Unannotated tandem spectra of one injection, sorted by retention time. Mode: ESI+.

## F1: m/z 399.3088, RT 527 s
311.2917|27% 399.3094|100%

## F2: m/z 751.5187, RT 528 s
749.5625|1% 751.5166|100%

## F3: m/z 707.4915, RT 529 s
707.3638|1% 707.4904|100%

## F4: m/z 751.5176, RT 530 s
749.4991|2% 751.5167|100%

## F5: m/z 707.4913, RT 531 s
133.0855|1% 707.4897|100%

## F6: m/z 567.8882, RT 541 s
133.0869|86% 144.0773|45% 166.0914|37% 177.1143|100% 188.1030|30% 215.1238|29% 289.1587|31% 333.1854|39%

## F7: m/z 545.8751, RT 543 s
133.0867|100% 144.0779|63% 166.0913|37% 177.1113|71% 289.1624|41% 333.1901|66% 375.1948|35% 377.2184|35% 444.2989|33%

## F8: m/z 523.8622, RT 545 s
124.0807|38% 133.0876|91% 144.0785|81% 146.1002|43% 162.9930|53% 166.0887|77% 177.1107|100% 289.1557|60% 333.1897|63% 359.2084|44% 377.2139|58%

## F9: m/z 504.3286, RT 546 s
133.0878|4% 144.0752|3% 166.0906|4% 177.1132|6% 311.2935|3% 333.1863|3% 375.2003|2% 377.2125|4% 481.2651|2% 504.3260|100%

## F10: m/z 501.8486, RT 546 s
133.0872|82% 144.0770|33% 177.1117|100% 221.1412|21% 289.1620|44% 311.2912|20% 333.1873|58% 377.2144|43% 421.2412|22% 481.2578|22% 482.2686|18%

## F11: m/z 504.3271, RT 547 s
133.0856|8% 144.0802|4% 166.0885|4% 177.1125|5% 311.2924|3% 333.1872|4% 377.2169|3% 421.2357|2% 504.3264|100%

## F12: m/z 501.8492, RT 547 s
133.0858|73% 144.0762|26% 166.0891|86% 177.1116|100% 178.1129|31% 188.1061|29% 289.1622|41% 311.2916|61% 333.1877|41% 334.1899|24% 377.2148|36% 421.1907|29% 421.2348|24% 481.2630|29%

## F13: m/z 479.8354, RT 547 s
102.0687|42% 133.0863|100% 144.0783|73% 160.9716|27% 177.1129|81% 188.1017|30% 289.1638|40% 333.1874|75% 377.2140|56% 399.2768|28% 413.2857|29% 421.2429|46% 437.2361|51%

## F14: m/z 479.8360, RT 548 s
133.0851|74% 144.0797|54% 155.0983|24% 166.0885|33% 177.1123|100% 221.1413|28% 333.1870|50% 334.1929|39% 359.2117|22% 377.2157|72%

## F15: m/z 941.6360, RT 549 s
941.6372|100%

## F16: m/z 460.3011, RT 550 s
133.0886|7% 144.0762|4% 177.1117|3% 289.1630|5% 311.2906|5% 333.1876|4% 457.7874|4% 460.3017|100%

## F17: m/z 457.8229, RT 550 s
133.0869|53% 166.0896|30% 177.1121|52% 289.1644|31% 311.2927|35% 333.1875|26% 339.3293|18% 352.3596|100% 353.3596|40% 377.2125|41% 399.2706|19% 437.2375|32%

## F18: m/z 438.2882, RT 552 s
133.0871|7% 438.2872|100%

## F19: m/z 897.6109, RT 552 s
809.5740|6% 897.6085|100%

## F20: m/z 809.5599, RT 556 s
184.0759|4% 471.2350|2% 809.5590|100%

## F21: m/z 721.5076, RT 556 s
721.5073|100%

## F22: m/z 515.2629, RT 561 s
142.9389|10% 144.9355|1% 395.3118|6% 396.3153|2% 411.3101|1% 435.3044|4% 436.3105|1% 515.2633|100%

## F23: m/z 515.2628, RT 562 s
142.9385|9% 177.1161|1% 239.1520|2% 347.2579|1% 391.2788|2% 395.3131|5% 411.3077|1% 435.3093|4% 515.2623|100%

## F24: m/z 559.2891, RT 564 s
142.9386|3% 439.3399|6% 440.3415|3% 479.3315|6% 501.3746|8% 502.3746|4% 559.2885|100%

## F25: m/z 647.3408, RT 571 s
527.3896|4% 528.3948|2% 567.3853|1% 645.4280|1% 647.3412|100%

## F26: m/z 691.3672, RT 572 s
133.0854|1% 337.1674|1% 571.4213|5% 591.4310|1% 688.4670|4% 689.4614|1% 691.3656|100%

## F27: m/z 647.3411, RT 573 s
527.3908|5% 528.3909|2% 644.4491|5% 647.3410|100%

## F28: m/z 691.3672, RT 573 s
571.4176|4% 688.4670|4% 689.4677|3% 691.3665|100%

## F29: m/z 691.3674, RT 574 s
571.4186|4% 691.3650|100%

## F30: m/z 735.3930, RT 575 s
133.0886|3% 177.1135|4% 184.0737|5% 325.2730|4% 379.2764|3% 436.3414|9% 735.3922|100%

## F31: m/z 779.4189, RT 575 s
184.0734|17% 369.2975|40% 679.4845|4% 777.5100|5% 779.4182|100%

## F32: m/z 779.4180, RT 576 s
133.0867|6% 177.1118|4% 184.0732|15% 369.2977|20% 779.4177|100%

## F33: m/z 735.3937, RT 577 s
144.0770|4% 325.2747|9% 436.3417|11% 735.3942|100%

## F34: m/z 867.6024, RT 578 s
867.4666|11% 867.5982|100%

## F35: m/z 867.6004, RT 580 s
867.6002|100%

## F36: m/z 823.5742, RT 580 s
821.5132|3% 823.5743|100%

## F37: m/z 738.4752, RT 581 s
133.0867|8% 144.0788|15% 166.0907|10% 188.1030|7% 210.1181|6% 306.2797|5% 311.2916|8% 333.1918|6% 421.2441|6% 735.5219|38% 736.5256|23% 738.4721|100%

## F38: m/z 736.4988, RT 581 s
133.0865|86% 166.0872|61% 177.1122|100% 188.1048|43% 311.3003|49% 333.1897|50% 419.2185|45% 734.4418|45%

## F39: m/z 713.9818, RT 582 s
133.0856|100% 144.0767|42% 166.0903|34% 177.1123|32% 188.1047|27% 210.1182|28% 221.1386|16% 311.2913|46% 375.1979|26%

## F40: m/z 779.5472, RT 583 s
184.0740|4% 777.4905|2% 779.5463|100%

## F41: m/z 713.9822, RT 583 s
102.0671|28% 133.0877|100% 144.0785|57% 166.0902|36% 177.1131|73% 311.2955|76% 333.1907|27%

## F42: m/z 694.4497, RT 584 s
133.0843|9% 144.0769|6% 166.0912|4% 177.1122|4% 188.1016|3% 289.1575|3% 311.2967|5% 333.1883|3% 377.2201|3% 650.9223|3% 691.4959|30% 692.4982|15% 694.4477|100%

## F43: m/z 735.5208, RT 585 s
184.0750|1% 733.4615|2% 735.5205|100%

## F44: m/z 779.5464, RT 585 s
184.0728|8% 777.5467|2% 779.5466|100%

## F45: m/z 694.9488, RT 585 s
144.0786|11% 166.0884|7% 283.2628|14% 311.2916|17% 312.3018|6% 377.2121|9% 691.4917|59% 692.5002|51% 694.9484|100%

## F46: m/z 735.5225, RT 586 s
184.0728|2% 733.4613|2% 735.5206|100%

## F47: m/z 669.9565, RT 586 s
117.0926|21% 133.0865|61% 144.0801|53% 166.0884|32% 177.1118|100% 188.1041|47% 210.1201|24% 221.1381|29% 283.2626|88% 311.2937|78% 312.2989|28% 333.1946|38% 377.2106|29% 378.2119|21%

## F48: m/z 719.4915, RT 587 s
717.4647|3% 719.4897|100%

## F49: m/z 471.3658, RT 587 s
471.3648|100%

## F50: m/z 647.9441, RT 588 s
133.0874|100% 144.0780|51% 166.0920|74% 177.1116|89% 188.1039|46% 210.1185|32% 221.1400|51% 333.1883|32% 377.2150|41% 419.2197|28% 421.2450|27% 645.4155|29%

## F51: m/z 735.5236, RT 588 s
184.0730|5% 650.4160|4% 650.9166|7% 733.4962|4% 735.5205|100%

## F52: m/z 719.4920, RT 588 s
719.4900|100%

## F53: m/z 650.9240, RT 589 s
133.0885|3% 144.0751|8% 166.0898|4% 188.1054|4% 283.2622|13% 311.2937|9% 647.4695|73% 648.4734|85% 650.9222|100%

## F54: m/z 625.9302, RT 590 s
133.0859|35% 144.0770|18% 166.0907|10% 177.1136|22% 188.1063|11% 221.1363|15% 283.2635|100% 284.2665|32% 289.1638|8% 311.2949|21% 312.3011|9% 333.1860|7% 377.2151|13% 421.2371|11% 479.2556|7%

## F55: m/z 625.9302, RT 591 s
133.0872|29% 144.0771|8% 166.0904|10% 177.1124|20% 188.1013|8% 210.1142|11% 221.1442|8% 283.2635|100% 284.2672|17% 311.2941|19% 377.2156|9% 419.2269|6% 623.3683|7%

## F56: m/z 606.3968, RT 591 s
133.0861|5% 144.0776|5% 166.0923|5% 177.1114|4% 188.1021|2% 283.2671|3% 287.1475|2% 311.2947|6% 333.1866|3% 377.2105|2% 439.1597|4% 441.3236|2% 495.2194|2% 603.4433|99% 604.3759|2% 604.4479|79% 606.3965|100%

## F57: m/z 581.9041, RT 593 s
133.0869|49% 144.0780|23% 166.0888|17% 177.1125|42% 188.1024|15% 210.1152|9% 221.1395|10% 283.2632|100% 284.2642|26% 333.1927|11% 377.2117|16% 419.2263|10% 421.2397|20%

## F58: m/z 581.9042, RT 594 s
133.0869|100% 144.0771|54% 155.1020|28% 166.0898|43% 177.1142|85% 199.0995|21% 221.1373|21% 283.2630|82% 284.2678|20% 311.2926|20% 333.1896|22% 377.2138|53% 420.2347|26% 421.2371|31% 507.2872|21% 569.3146|17%

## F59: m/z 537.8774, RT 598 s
133.0883|59% 144.0775|100% 177.1145|63% 221.1408|35% 282.2801|23% 283.2674|26% 327.2520|24% 371.2363|25% 377.2144|49% 421.2377|23% 497.2772|95% 498.2822|43% 525.2831|29% 535.2714|37% 536.2681|42%

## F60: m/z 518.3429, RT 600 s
133.0881|6% 144.0763|4% 166.0910|7% 177.1114|6% 289.1613|3% 331.1776|3% 333.1892|3% 377.2159|4% 421.2363|3% 515.3890|31% 516.3956|25% 518.3416|100%

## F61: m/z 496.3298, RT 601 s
133.0852|9% 166.0890|4% 177.1120|4% 217.1026|3% 221.1391|4% 377.2144|6% 481.2631|4% 496.3292|100%

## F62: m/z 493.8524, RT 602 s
133.0860|94% 144.0767|62% 166.0911|45% 177.1128|100% 221.1396|43% 289.1599|35% 333.1944|71% 375.1941|29% 377.2152|41% 421.2370|32% 481.2609|50%

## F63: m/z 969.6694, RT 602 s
969.6700|100%

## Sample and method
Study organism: Homo sapiens
Instrument: maXis
Material: child mattress dust
Health: no asthma
Data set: Mattress Dust
Tags: asthma
